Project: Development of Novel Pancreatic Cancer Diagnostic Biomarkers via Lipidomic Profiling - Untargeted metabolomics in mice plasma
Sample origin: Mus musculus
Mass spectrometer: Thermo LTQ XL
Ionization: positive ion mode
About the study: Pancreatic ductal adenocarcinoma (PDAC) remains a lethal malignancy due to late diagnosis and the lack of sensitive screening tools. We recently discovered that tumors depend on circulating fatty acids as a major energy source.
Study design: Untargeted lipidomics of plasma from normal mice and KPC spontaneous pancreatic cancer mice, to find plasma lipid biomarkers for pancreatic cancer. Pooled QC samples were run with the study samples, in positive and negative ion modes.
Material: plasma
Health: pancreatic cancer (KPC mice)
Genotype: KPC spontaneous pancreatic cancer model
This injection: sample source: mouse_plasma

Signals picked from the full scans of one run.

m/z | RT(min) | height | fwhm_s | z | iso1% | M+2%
152.946 | 0.21 | 3.4e5 | 8 | - | - | -
205.085 | 0.26 | 3.8e5 | 5 | - | - | -
171.098 | 0.36 | 2.7e5 | 7 | - | - | -
205.085 | 0.41 | 4.4e5 | 15 | - | - | -
280.161 | 0.46 | 3.6e5 | 22 | - | - | -
152.946 | 0.54 | 3.1e5 | 5 | - | - | -
205.085 | 0.73 | 4.2e5 | 16 | - | - | -
152.946 | 0.74 | 3.2e5 | 14 | - | - | -
280.161 | 0.87 | 3.0e5 | 4 | - | - | -
152.946 | 0.95 | 3.2e5 | 4 | - | - | -
280.161 | 0.99 | 3.5e5 | 3 | - | - | -
195.035 | 1.01 | 4.4e5 | 5 | - | - | -
205.085 | 1.03 | 4.2e5 | 6 | - | - | -
80.947 | 1.08 | 6.1e5 | 4 | - | - | -
203.051 | 1.14 | 2.0e7 | 11 | 1 | 6 | -
216.922 | 1.14 | 1.5e6 | 13 | - | - | -
166.085 | 1.14 | 8.2e5 | 3 | - | - | -
83.046 | 1.16 | 2.2e6 | 11 | - | - | -
271.039 | 1.16 | 1.2e6 | 5 | - | - | -
225.033 | 1.16 | 1.1e6 | 8 | - | - | -
301.140 | 1.19 | 4.0e6 | 14 | - | - | -
158.963 | 1.19 | 2.7e6 | 11 | - | - | -
226.950 | 1.19 | 2.7e6 | 10 | - | - | -
118.086 | 1.19 | 2.6e6 | 16 | - | - | -
219.025 | 1.19 | 2.0e6 | 11 | - | - | -
281.171 | 1.19 | 1.8e6 | 17 | - | - | -
140.067 | 1.20 | 3.2e6 | 11 | - | - | -
115.036 | 1.22 | 1.6e6 | 10 | - | - | -
217.103 | 1.23 | 7.1e6 | 12 | - | - | -
261.129 | 1.23 | 1.7e6 | 13 | - | - | -
90.976 | 1.24 | 1.6e6 | 11 | - | - | -
270.976 | 1.24 | 1.4e6 | 5 | - | - | -
135.002 | 1.26 | 3.2e6 | 10 | - | - | -
157.083 | 1.27 | 1.7e6 | 17 | - | - | -
231.119 | 1.27 | 8.5e5 | 3 | - | - | -
132.101 | 1.30 | 6.6e6 | 15 | - | - | -
166.085 | 1.30 | 1.6e6 | 11 | - | - | -
289.161 | 1.31 | 1.2e6 | 4 | - | - | -
333.187 | 1.31 | 1.1e6 | 3 | - | - | -
245.135 | 1.31 | 1.1e6 | 4 | - | - | -
179.063 | 1.31 | 8.5e5 | 5 | - | - | -
273.066 | 1.34 | 1.8e6 | 4 | - | - | -
303.176 | 1.34 | 9.2e5 | 2 | - | - | -
347.202 | 1.34 | 9.0e5 | 2 | - | - | -
171.098 | 1.35 | 2.0e6 | 4 | - | - | -
251.084 | 1.37 | 1.3e6 | 6 | - | - | -
455.299 | 1.40 | 1.2e6 | 6 | - | - | -
253.099 | 1.46 | 3.1e6 | 7 | - | - | -
275.081 | 1.46 | 1.6e6 | 7 | - | - | -
229.140 | 1.46 | 1.5e6 | 5 | - | - | -
207.158 | 1.47 | 1.8e6 | 6 | - | - | -
121.122 | 1.51 | 1.6e7 | 159 | - | - | -
359.202 | 1.51 | 1.7e6 | 10 | - | - | -
391.228 | 1.51 | 1.4e6 | 4 | - | - | -
267.115 | 1.56 | 6.7e6 | 8 | - | - | -
289.097 | 1.56 | 2.9e6 | 8 | - | - | -
234.205 | 1.56 | 1.1e6 | 4 | - | - | -
323.081 | 1.56 | 1.0e6 | 3 | - | - | -
301.099 | 1.56 | 2.5e6 | 8 | - | - | -
135.101 | 1.57 | 9.3e5 | 14 | - | - | -
421.315 | 1.57 | 9.1e5 | 6 | - | - | -
168.047 | 1.60 | 1.1e7 | 9 | 1 | 9 | -
405.244 | 1.61 | 2.4e6 | 6 | - | - | -
373.218 | 1.64 | 1.6e6 | 6 | - | - | -
376.258 | 1.67 | 7.4e7 | 13 | 1 | 22 | 3
398.240 | 1.67 | 9.3e6 | 30 | 1 | 22 | -
751.509 | 1.71 | 2.2e6 | 9 | 1 | 45 | -
61.064 | 1.72 | 7.7e6 | 67 | - | - | -
79.075 | 1.72 | 2.3e6 | 111 | - | - | -
393.284 | 1.74 | 2.2e7 | 17 | 1 | 21 | -
419.259 | 1.80 | 2.3e6 | 8 | - | - | -
387.233 | 1.80 | 1.3e6 | 8 | - | - | -
373.218 | 1.80 | 1.2e6 | 8 | - | - | -
421.315 | 1.81 | 9.0e5 | 12 | - | - | -
449.347 | 1.81 | 8.2e5 | 10 | - | - | -
403.264 | 1.91 | 8.0e5 | 3 | - | - | -
103.111 | 1.91 | 9.3e6 | 159 | - | - | -
135.101 | 1.94 | 1.1e6 | 94 | - | - | -
205.074 | 1.95 | 1.1e6 | 63 | - | - | -
357.223 | 1.95 | 7.4e5 | 3 | - | - | -
419.259 | 2.01 | 7.3e5 | 8 | - | - | -
433.275 | 2.04 | 2.3e6 | 9 | - | - | -
387.233 | 2.04 | 1.3e6 | 11 | - | - | -
401.249 | 2.04 | 6.6e5 | 7 | - | - | -
145.016 | 2.14 | 1.3e6 | 75 | - | - | -
392.253 | 2.15 | 1.4e6 | 9 | - | - | -
414.234 | 2.15 | 6.8e5 | 6 | - | - | -
260.236 | 2.24 | 1.9e6 | 7 | - | - | -
239.161 | 2.24 | 1.0e6 | 12 | - | - | -
401.249 | 2.30 | 1.1e6 | 9 | - | - | -
433.275 | 2.30 | 6.2e5 | 7 | - | - | -
199.168 | 2.30 | 5.5e5 | 24 | - | - | -
447.290 | 2.31 | 2.0e6 | 9 | - | - | -
469.273 | 2.32 | 4.4e5 | 2 | - | - | -
325.197 | 2.44 | 3.7e5 | 2 | - | - | -
157.083 | 2.57 | 6.5e5 | 51 | - | - | -
280.161 | 2.57 | 5.2e5 | 12 | - | - | -
461.306 | 2.59 | 1.2e6 | 7 | - | - | -
277.179 | 2.62 | 5.8e5 | 5 | - | - | -
274.273 | 2.65 | 1.1e6 | 10 | - | - | -
235.168 | 2.65 | 6.4e5 | 4 | - | - | -
122.125 | 2.74 | 1.2e6 | 110 | - | - | -
288.288 | 2.81 | 7.1e6 | 15 | 1 | 17 | -
259.189 | 2.88 | 1.0e7 | 10 | 1 | 15 | -
281.171 | 2.88 | 6.5e6 | 10 | - | - | -
185.116 | 2.90 | 7.6e5 | 6 | - | - | -
260.230 | 2.90 | 1.8e6 | 3 | - | - | -
282.174 | 2.90 | 9.6e5 | 7 | - | - | -
279.158 | 2.94 | 6.7e6 | 16 | 1 | 17 | -
205.084 | 2.94 | 1.8e6 | 12 | - | - | -
301.140 | 2.95 | 7.6e6 | 14 | 1 | 17 | -
149.023 | 2.95 | 4.1e6 | 16 | - | - | -
415.291 | 3.05 | 4.7e6 | 7 | 1 | 24 | -
393.309 | 3.06 | 4.2e7 | 7 | 1 | 25 | 3
290.283 | 3.10 | 6.2e6 | 11 | 1 | 20 | -
352.305 | 3.15 | 3.8e6 | 6 | - | - | -
349.233 | 3.17 | 1.8e6 | 6 | - | - | -
344.278 | 3.17 | 1.6e6 | 5 | - | - | -
199.168 | 3.26 | 3.5e7 | 8 | 1 | 14 | -
309.202 | 3.28 | 4.7e7 | 8 | 1 | 18 | -
287.220 | 3.28 | 2.2e7 | 8 | 1 | 17 | -
304.247 | 3.28 | 1.9e7 | 8 | 1 | 17 | -
111.116 | 3.28 | 1.6e7 | 7 | 1 | 9 | -
325.176 | 3.28 | 2.3e6 | 9 | - | - | -
69.069 | 3.28 | 2.2e6 | 6 | - | - | -
329.257 | 3.37 | 9.4e5 | 3 | - | - | -
179.063 | 3.42 | 6.2e5 | 5 | - | - | -
302.143 | 3.43 | 7.7e5 | 11 | - | - | -
157.083 | 3.43 | 5.7e5 | 11 | - | - | -
122.125 | 3.44 | 9.4e5 | 34 | - | - | -
280.161 | 3.44 | 6.7e5 | 12 | - | - | -
135.101 | 3.45 | 8.9e5 | 32 | - | - | -
205.085 | 3.45 | 8.7e5 | 15 | - | - | -
468.306 | 3.48 | 6.9e5 | 3 | - | - | -
590.486 | 3.53 | 1.1e6 | 4 | - | - | -
518.322 | 3.54 | 8.5e5 | 4 | - | - | -
104.114 | 3.54 | 5.5e5 | 7 | - | - | -
351.321 | 3.58 | 9.2e5 | 4 | - | - | -
494.322 | 3.60 | 2.4e6 | 6 | 1 | 26 | -
569.340 | 3.62 | 7.3e5 | 3 | - | - | -
228.231 | 3.69 | 1.9e6 | 5 | - | - | -
568.336 | 3.72 | 4.4e6 | 4 | 1 | 30 | -
316.319 | 3.73 | 2.7e6 | 9 | - | - | -
566.319 | 3.73 | 9.2e5 | 4 | - | - | -
544.337 | 3.74 | 7.6e6 | 5 | 1 | 31 | -
200.200 | 3.76 | 1.6e6 | 10 | - | - | -
520.337 | 3.81 | 2.4e7 | 7 | 1 | 28 | 5
542.318 | 3.81 | 2.6e6 | 7 | - | - | -
546.353 | 3.84 | 1.3e6 | 3 | - | - | -
214.252 | 3.85 | 1.8e6 | 8 | - | - | -
309.250 | 3.90 | 1.2e6 | 2 | - | - | -
255.242 | 3.91 | 9.9e6 | 4 | 1 | 16 | -
301.139 | 3.91 | 2.2e6 | 8 | - | - | -
281.171 | 3.91 | 1.1e6 | 7 | - | - | -
546.353 | 3.93 | 2.1e6 | 3 | - | - | -
522.352 | 3.94 | 4.6e6 | 3 | 1 | 28 | -
122.125 | 3.97 | 6.2e5 | 2 | - | - | -
991.669 | 3.98 | 8.8e5 | 2 | - | - | -
496.337 | 4.01 | 4.5e7 | 7 | 1 | 26 | 4
518.320 | 4.02 | 4.9e6 | 7 | - | - | -
337.272 | 4.03 | 1.1e7 | 4 | 1 | 23 | -
355.282 | 4.03 | 1.0e7 | 5 | 1 | 20 | -
377.265 | 4.03 | 9.0e6 | 3 | 1 | 23 | -
280.262 | 4.04 | 2.1e6 | 4 | - | - | -
263.236 | 4.04 | 2.0e6 | 4 | - | - | -
522.352 | 4.07 | 1.7e7 | 6 | 1 | 28 | -
79.075 | 4.07 | 1.6e6 | 47 | - | - | -
544.335 | 4.08 | 2.2e6 | 6 | - | - | -
372.309 | 4.11 | 4.2e6 | 5 | - | - | -
318.314 | 4.12 | 2.1e6 | 9 | - | - | -
269.258 | 4.15 | 3.3e6 | 4 | - | - | -
230.247 | 4.16 | 7.9e6 | 19 | - | - | -
316.320 | 4.16 | 2.4e6 | 9 | - | - | -
256.262 | 4.18 | 1.8e7 | 4 | 1 | 17 | -
325.309 | 4.20 | 5.5e6 | 14 | - | - | -
283.262 | 4.20 | 2.4e6 | 8 | - | - | -
313.272 | 4.21 | 2.2e6 | 3 | - | - | -
510.353 | 4.23 | 2.2e6 | 4 | - | - | -
353.264 | 4.23 | 1.6e6 | 2 | - | - | -
149.022 | 4.24 | 1.7e6 | 5 | - | - | -
301.140 | 4.25 | 2.2e6 | 19 | - | - | -
279.158 | 4.26 | 2.4e6 | 19 | - | - | -
282.278 | 4.27 | 3.4e7 | 5 | 1 | 19 | -
228.231 | 4.27 | 2.1e7 | 6 | 1 | 15 | -
304.259 | 4.27 | 5.3e6 | 4 | - | - | -
365.301 | 4.27 | 3.8e6 | 13 | - | - | -
379.280 | 4.30 | 1.4e7 | 4 | 1 | 25 | -
339.288 | 4.31 | 9.0e6 | 4 | 1 | 22 | -
353.265 | 4.31 | 2.5e6 | 3 | - | - | -
357.298 | 4.32 | 5.0e6 | 5 | - | - | -
337.281 | 4.38 | 1.8e7 | 3 | 1 | 21 | -
283.273 | 4.39 | 4.9e7 | 4 | 1 | 18 | -
240.267 | 4.39 | 2.7e6 | 4 | - | - | -
546.351 | 4.40 | 9.8e6 | 2 | - | - | -
524.368 | 4.42 | 2.4e7 | 7 | 1 | 28 | -
356.293 | 4.42 | 1.1e6 | 3 | - | - | -
298.309 | 4.48 | 4.1e6 | 5 | - | - | -
242.247 | 4.52 | 5.3e6 | 5 | - | - | -
228.195 | 4.54 | 3.3e6 | 5 | - | - | -
270.278 | 4.55 | 1.3e7 | 4 | 1 | 18 | -
297.289 | 4.59 | 3.8e6 | 5 | - | - | -
371.100 | 4.61 | 5.8e6 | 6 | - | - | -
306.275 | 4.64 | 4.2e6 | 3 | - | - | -
413.264 | 4.65 | 2.1e7 | 6 | 1 | 26 | -
284.293 | 4.65 | 1.4e7 | 4 | 1 | 18 | -
391.283 | 4.66 | 2.8e7 | 8 | 1 | 24 | -
149.023 | 4.67 | 4.5e6 | 13 | - | - | -
279.158 | 4.67 | 3.8e6 | 20 | - | - | -
473.315 | 4.69 | 6.2e6 | 4 | - | - | -
393.296 | 4.70 | 5.1e6 | 10 | - | - | -
332.292 | 4.70 | 2.6e6 | 7 | - | - | -
371.314 | 4.71 | 1.2e7 | 8 | 1 | 24 | -
310.309 | 4.71 | 9.2e6 | 4 | - | - | -
358.309 | 4.72 | 4.3e6 | 4 | - | - | -
312.324 | 4.75 | 4.6e6 | 4 | - | - | -
256.262 | 4.77 | 7.6e7 | 5 | 1 | 18 | -
298.309 | 4.77 | 2.5e6 | 3 | - | - | -
104.106 | 4.81 | 1.7e6 | 2 | - | - | -
365.312 | 4.83 | 7.7e6 | 5 | 1 | 20 | -
336.325 | 4.83 | 1.3e6 | 3 | - | - | -
377.297 | 4.84 | 2.0e6 | 4 | - | - | -
311.304 | 4.85 | 6.2e7 | 5 | 1 | 21 | -
268.299 | 4.85 | 3.2e6 | 5 | - | - | -
621.602 | 4.85 | 1.6e6 | 2 | - | - | -
381.286 | 4.85 | 1.4e6 | 4 | - | - | -
244.262 | 4.90 | 1.0e6 | 6 | - | - | -
413.264 | 4.90 | 9.6e5 | 3 | - | - | -
281.171 | 4.91 | 8.5e5 | 4 | - | - | -
79.075 | 4.93 | 9.6e5 | 5 | - | - | -
326.340 | 4.95 | 8.8e6 | 5 | 1 | 21 | -
462.144 | 4.97 | 1.8e6 | 4 | - | - | -
280.262 | 4.98 | 1.4e6 | 3 | - | - | -
282.278 | 4.98 | 1.1e6 | 12 | - | - | -
445.118 | 5.01 | 1.6e6 | 4 | - | - | -
270.278 | 5.01 | 8.8e6 | 7 | 1 | 17 | -
298.309 | 5.03 | 2.0e7 | 5 | 1 | 21 | -
320.291 | 5.03 | 1.1e6 | 3 | - | - | -
352.356 | 5.05 | 1.7e6 | 4 | - | - | -
312.325 | 5.06 | 1.8e6 | 6 | - | - | -
179.063 | 5.08 | 3.5e6 | 27 | - | - | -
104.106 | 5.08 | 1.3e6 | 4 | - | - | -
407.384 | 5.09 | 7.6e6 | 12 | 1 | 23 | -
505.343 | 5.09 | 2.0e6 | 4 | - | - | -
301.140 | 5.09 | 1.7e6 | 21 | - | - | -
323.233 | 5.16 | 4.4e6 | 6 | - | - | -
338.340 | 5.17 | 5.3e7 | 7 | 1 | 22 | -
435.358 | 5.17 | 4.4e7 | 6 | 1 | 28 | 4
457.340 | 5.17 | 7.2e6 | 8 | 1 | 24 | -
869.710 | 5.17 | 1.9e6 | 3 | - | - | -
211.108 | 5.17 | 1.8e6 | 4 | - | - | -
360.322 | 5.17 | 1.1e7 | 8 | 1 | 23 | -
98.984 | 5.17 | 2.6e6 | 6 | - | - | -
340.356 | 5.24 | 7.5e6 | 5 | 1 | 24 | -
366.321 | 5.24 | 2.6e6 | 5 | - | - | -
391.282 | 5.28 | 2.1e6 | 10 | - | - | -
284.294 | 5.28 | 8.8e7 | 6 | 1 | 19 | 2
149.023 | 5.28 | 1.7e6 | 13 | - | - | -
279.158 | 5.30 | 2.3e6 | 15 | - | - | -
421.323 | 5.31 | 4.8e6 | 4 | - | - | -
405.328 | 5.31 | 2.3e6 | 3 | - | - | -
259.189 | 5.34 | 1.8e6 | 18 | - | - | -
298.309 | 5.35 | 2.7e6 | 7 | - | - | -
536.163 | 5.36 | 1.4e6 | 4 | - | - | -
400.340 | 5.41 | 1.3e6 | 10 | - | - | -
104.106 | 5.44 | 1.2e6 | 7 | - | - | -
242.283 | 5.49 | 5.7e6 | 14 | 1 | 17 | -
308.294 | 5.54 | 1.9e6 | 4 | - | - | -
425.360 | 5.55 | 4.8e7 | 17 | 1 | 29 | 4
463.316 | 5.55 | 3.2e6 | 14 | - | - | -
682.631 | 5.55 | 2.2e6 | 17 | 1 | 46 | -
281.210 | 5.56 | 3.9e6 | 17 | - | - | -
447.342 | 5.58 | 1.7e7 | 20 | 1 | 27 | -
313.236 | 5.59 | 1.7e6 | 17 | - | - | -
155.069 | 5.66 | 1.3e6 | 9 | - | - | -
340.356 | 5.66 | 1.0e6 | 2 | - | - | -
366.371 | 5.70 | 1.1e6 | 3 | - | - | -
391.282 | 5.77 | 8.7e5 | 28 | - | - | -
259.281 | 5.78 | 8.5e6 | 38 | - | - | -
281.178 | 5.80 | 1.3e6 | 3 | - | - | -
209.050 | 5.80 | 6.3e5 | 5 | - | - | -
259.189 | 5.81 | 1.3e6 | 35 | - | - | -
322.309 | 5.81 | 9.4e5 | 3 | - | - | -
260.284 | 5.81 | 6.3e5 | 23 | - | - | -
279.158 | 5.82 | 1.4e6 | 35 | - | - | -
104.106 | 5.82 | 9.3e5 | 7 | - | - | -
258.278 | 5.82 | 4.7e7 | 38 | - | - | -
442.352 | 5.83 | 6.2e6 | 5 | 1 | 26 | -
312.325 | 5.85 | 1.8e6 | 5 | - | - | -
149.023 | 5.85 | 1.2e6 | 29 | - | - | -
281.171 | 5.86 | 1.3e6 | 21 | - | - | -
209.051 | 5.89 | 5.7e5 | 25 | - | - | -
701.556 | 5.90 | 1.2e6 | 6 | - | - | -
135.101 | 5.94 | 5.3e5 | 22 | - | - | -
301.140 | 5.94 | 2.3e6 | 29 | - | - | -
284.293 | 5.96 | 5.8e5 | 25 | - | - | -
157.083 | 6.00 | 6.6e5 | 19 | - | - | -
115.259 | 6.06 | 4.9e5 | 6 | - | - | -
368.350 | 6.12 | 7.9e5 | 12 | - | - | -
756.551 | 6.13 | 1.5e6 | 7 | 1 | 42 | -
806.566 | 6.19 | 5.3e5 | 4 | - | - | -
185.092 | 6.19 | 4.9e5 | 4 | - | - | -
424.449 | 6.21 | 1.0e6 | 5 | - | - | -
685.432 | 6.29 | 9.1e5 | 7 | - | - | -
782.567 | 6.30 | 1.7e6 | 7 | 1 | 52 | -
115.262 | 6.30 | 5.4e5 | 3 | - | - | -
663.450 | 6.32 | 5.9e6 | 6 | 1 | 43 | 11
920.722 | 6.32 | 4.4e5 | 4 | - | - | -
104.106 | 6.34 | 1.3e6 | 5 | - | - | -
115.252 | 6.34 | 8.2e5 | 3 | - | - | -
703.571 | 6.34 | 5.3e6 | 4 | 1 | 39 | -
379.353 | 6.36 | 1.1e7 | 6 | 1 | 22 | -
806.565 | 6.38 | 2.1e6 | 8 | 1 | 50 | 15
256.262 | 6.46 | 2.3e5 | 9 | - | - | -
179.063 | 6.46 | 2.6e5 | 8 | - | - | -
782.567 | 6.52 | 2.1e6 | 6 | 1 | 46 | 11
804.548 | 6.52 | 1.8e5 | 2 | - | - | -
808.581 | 6.57 | 4.0e5 | 3 | - | - | -
122.125 | 6.57 | 2.4e5 | 15 | - | - | -
760.572 | 6.62 | 2.6e5 | 10 | - | - | -
115.244 | 6.68 | 2.0e5 | 2 | - | - | -
806.565 | 6.75 | 1.9e5 | 6 | - | - | -
209.050 | 6.80 | 3.1e5 | 10 | - | - | -
433.323 | 6.80 | 2.3e5 | 5 | - | - | -
780.547 | 6.81 | 2.0e5 | 15 | - | - | -
179.063 | 6.86 | 2.4e5 | 12 | - | - | -
452.480 | 6.90 | 9.1e5 | 11 | - | - | -
281.171 | 6.91 | 3.1e5 | 10 | - | - | -
371.356 | 6.93 | 5.0e5 | 6 | - | - | -
784.581 | 6.94 | 2.0e6 | 9 | 1 | 47 | -
782.566 | 6.95 | 6.6e5 | 8 | - | - | -
115.271 | 6.95 | 4.7e5 | 6 | - | - | -
758.566 | 6.95 | 3.4e6 | 9 | 1 | 46 | -
369.349 | 6.96 | 1.4e7 | 8 | 1 | 28 | -
810.597 | 6.96 | 8.8e5 | 6 | - | - | -
808.582 | 6.96 | 4.5e5 | 6 | - | - | -
115.276 | 6.97 | 5.8e5 | 6 | - | - | -
768.587 | 7.00 | 9.3e5 | 6 | - | - | -
149.022 | 7.00 | 4.5e5 | 7 | - | - | -
301.139 | 7.03 | 9.0e5 | 12 | - | - | -
279.157 | 7.03 | 6.0e5 | 12 | - | - | -
259.202 | 7.03 | 7.5e5 | 7 | - | - | -
104.106 | 7.03 | 5.9e5 | 5 | - | - | -
79.075 | 7.03 | 5.5e5 | 20 | - | - | -
281.171 | 7.03 | 4.6e5 | 7 | - | - | -
391.282 | 7.03 | 4.4e5 | 5 | - | - | -
272.293 | 7.04 | 1.6e6 | 14 | - | - | -
259.281 | 7.04 | 7.6e5 | 10 | - | - | -
772.581 | 7.04 | 6.0e5 | 4 | - | - | -
284.293 | 7.08 | 3.0e5 | 20 | - | - | -
734.566 | 7.09 | 4.7e5 | 5 | - | - | -
834.596 | 7.11 | 5.7e5 | 6 | 1 | 55 | -
122.125 | 7.15 | 2.3e5 | 24 | - | - | -
760.582 | 7.18 | 2.0e6 | 7 | 1 | 45 | 12
185.092 | 7.25 | 3.4e5 | 13 | - | - | -
810.596 | 7.29 | 1.4e6 | 8 | 1 | 46 | -
259.189 | 7.33 | 3.2e5 | 11 | - | - | -
259.262 | 7.33 | 3.0e5 | 11 | - | - | -
786.596 | 7.39 | 2.2e6 | 19 | 1 | 46 | 13
808.578 | 7.39 | 3.0e5 | 17 | - | - | -
145.893 | 7.43 | 1.8e5 | 3 | - | - | -
421.399 | 7.52 | 3.7e5 | 8 | - | - | -
145.877 | 7.55 | 2.2e5 | 4 | - | - | -
143.045 | 7.59 | 2.6e5 | 11 | - | - | -
157.083 | 7.69 | 3.1e5 | 16 | - | - | -
481.514 | 7.72 | 1.2e6 | 10 | - | - | -
812.612 | 7.73 | 5.2e5 | 11 | - | - | -
480.511 | 7.74 | 3.6e6 | 11 | - | - | -
259.281 | 7.82 | 5.4e5 | 20 | - | - | -
259.203 | 7.85 | 8.0e5 | 20 | - | - | -
195.035 | 7.85 | 3.9e5 | 24 | - | - | -
259.263 | 7.89 | 4.9e5 | 4 | - | - | -
135.101 | 7.89 | 4.0e5 | 28 | - | - | -
270.314 | 7.90 | 5.8e6 | 14 | 1 | 21 | -
143.045 | 7.93 | 5.2e5 | 22 | - | - | -
259.281 | 7.94 | 5.1e5 | 3 | - | - | -
391.282 | 7.95 | 4.1e5 | 9 | - | - | -
259.201 | 8.02 | 8.2e5 | 5 | - | - | -
104.106 | 8.04 | 7.0e5 | 36 | - | - | -
259.281 | 8.04 | 4.8e5 | 5 | - | - | -
135.101 | 8.07 | 3.8e5 | 19 | - | - | -
788.613 | 8.11 | 9.2e5 | 12 | - | - | -
272.293 | 8.16 | 3.4e5 | 3 | - | - | -
494.527 | 8.24 | 6.2e5 | 19 | - | - | -
287.312 | 8.30 | 6.9e6 | 72 | - | - | -
259.281 | 8.30 | 6.7e5 | 14 | - | - | -
79.075 | 8.30 | 4.9e5 | 7 | - | - | -
461.354 | 8.32 | 6.0e5 | 13 | - | - | -
104.106 | 8.37 | 6.9e5 | 25 | - | - | -
135.101 | 8.37 | 4.0e5 | 4 | - | - | -
286.309 | 8.43 | 3.5e7 | 72 | - | - | -
288.315 | 8.43 | 6.4e5 | 41 | - | - | -
135.101 | 8.48 | 4.3e5 | 3 | - | - | -
259.189 | 8.65 | 1.2e6 | 24 | - | - | -
259.263 | 8.66 | 7.7e5 | 20 | - | - | -
647.456 | 8.68 | 1.4e6 | 10 | 1 | 41 | -
143.045 | 8.68 | 6.0e5 | 13 | - | - | -
259.281 | 8.72 | 7.7e5 | 8 | - | - | -
259.200 | 8.73 | 1.2e6 | 5 | - | - | -
508.543 | 8.77 | 6.2e6 | 13 | 1 | 35 | -
259.263 | 8.89 | 8.1e5 | 7 | - | - | -
